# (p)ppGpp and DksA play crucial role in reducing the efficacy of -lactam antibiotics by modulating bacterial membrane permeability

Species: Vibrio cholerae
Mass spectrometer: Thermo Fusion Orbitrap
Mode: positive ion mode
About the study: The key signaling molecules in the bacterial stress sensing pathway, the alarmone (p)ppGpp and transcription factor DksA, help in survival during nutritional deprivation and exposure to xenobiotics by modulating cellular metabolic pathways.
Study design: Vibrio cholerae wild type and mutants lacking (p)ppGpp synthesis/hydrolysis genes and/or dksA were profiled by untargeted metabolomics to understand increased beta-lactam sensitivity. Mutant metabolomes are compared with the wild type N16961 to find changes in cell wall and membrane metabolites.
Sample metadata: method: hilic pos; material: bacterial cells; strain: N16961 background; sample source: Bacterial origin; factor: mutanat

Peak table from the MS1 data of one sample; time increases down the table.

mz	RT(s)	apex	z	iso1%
143.1067	667	5.6e3	-	-
572.6771	667	5.6e3	-	-
608.6357	667	5.3e3	-	-
108.0809	667	5.2e3	-	-
265.2074	669	6.7e3	-	-
408.6261	669	6.1e3	-	-
390.7178	671	5.7e3	-	-
588.6513	671	5.4e3	-	-
312.7616	671	5.2e3	-	-
426.6945	672	8.5e3	-	-
289.1412	672	5.4e3	-	-
276.2534	674	7.1e3	-	-
352.7618	676	6.9e3	-	-
408.7411	676	6.3e3	-	-
284.8053	676	5.7e3	-	-
87.0442	678	5.2e3	-	-
263.2492	680	8.2e3	-	-
195.1228	681	9.6e3	-	-
191.1278	690	6.0e3	-	-
308.7720	699	7.5e3	-	-
138.0663	701	5.5e3	-	-
250.8079	703	1.8e4	-	-
544.6558	703	5.4e3	-	-
94.9297	705	5.9e4	-	-
176.0932	705	7.1e3	-	-
125.0962	705	5.7e3	-	-
115.0503	705	5.3e3	-	-
454.6051	705	5.3e3	-	-
350.7642	706	1.0e4	-	-
263.2494	706	8.8e3	-	-
390.6599	710	6.2e3	-	-
181.0285	712	5.9e4	-	-
306.2639	712	6.0e3	-	-
538.1626	713	5.7e3	-	-
139.1482	715	1.3e4	-	-
232.8418	715	1.2e4	-	-
195.1228	719	1.0e4	-	-
166.0518	719	5.3e3	-	-
388.7201	724	7.7e3	-	-
289.1412	724	6.0e3	-	-
264.2534	726	1.6e4	-	-
236.1574	726	5.9e3	-	-
200.1839	728	5.7e3	-	-
195.1228	735	1.1e4	-	-
520.6294	736	6.0e3	-	-
276.2534	738	8.9e3	-	-
278.9556	742	8.5e3	-	-
115.0885	742	5.5e3	-	-
252.8055	745	9.2e3	-	-
470.5792	747	7.1e3	-	-
126.0550	749	6.0e3	-	-
180.1594	752	1.2e4	-	-
195.1226	752	9.6e3	-	-
235.1904	758	6.1e3	-	-
314.7876	760	1.1e4	-	-
195.1227	761	1.0e4	-	-
392.6576	761	7.1e3	-	-
167.0485	761	6.3e3	-	-
263.2495	763	1.3e4	-	-
136.1050	763	1.2e4	-	-
458.6290	768	7.6e3	-	-
116.0529	768	5.9e3	-	-
306.2720	768	5.7e3	-	-
508.6791	770	6.4e3	-	-
368.8620	774	6.1e3	-	-
434.7466	775	5.6e3	-	-
203.0855	777	1.5e4	-	-
226.1590	779	6.8e3	-	-
380.7070	779	6.7e3	-	-
427.3784	781	9.7e3	-	-
276.8316	781	8.7e3	-	-
611.1848	781	6.9e3	1	45
482.6556	781	6.8e3	-	-
269.2112	783	8.5e3	-	-
306.2428	784	6.3e3	-	-
510.6766	784	5.7e3	-	-
371.1014	784	5.3e3	-	-
584.6091	786	5.8e3	-	-
188.1281	786	5.3e3	-	-
376.7879	788	6.6e3	-	-
132.1496	788	5.3e3	-	-
315.2122	790	5.9e3	-	-
195.1228	793	1.1e4	-	-
199.1917	793	5.3e3	-	-
94.9297	795	6.1e4	-	-
484.5559	795	5.7e3	-	-
284.8053	795	5.5e3	-	-
203.0811	799	3.2e4	-	-
277.2653	802	2.3e4	-	-
115.0885	804	6.0e3	-	-
246.7897	804	5.6e3	-	-
212.8423	804	5.4e3	-	-
195.1228	806	8.6e3	-	-
263.2489	806	6.4e3	-	-
252.9188	815	5.9e3	-	-
195.1228	816	9.7e3	-	-
290.2771	816	7.9e3	-	-
175.1329	818	1.4e4	-	-
276.2533	818	7.9e3	-	-
145.1336	818	5.5e3	-	-
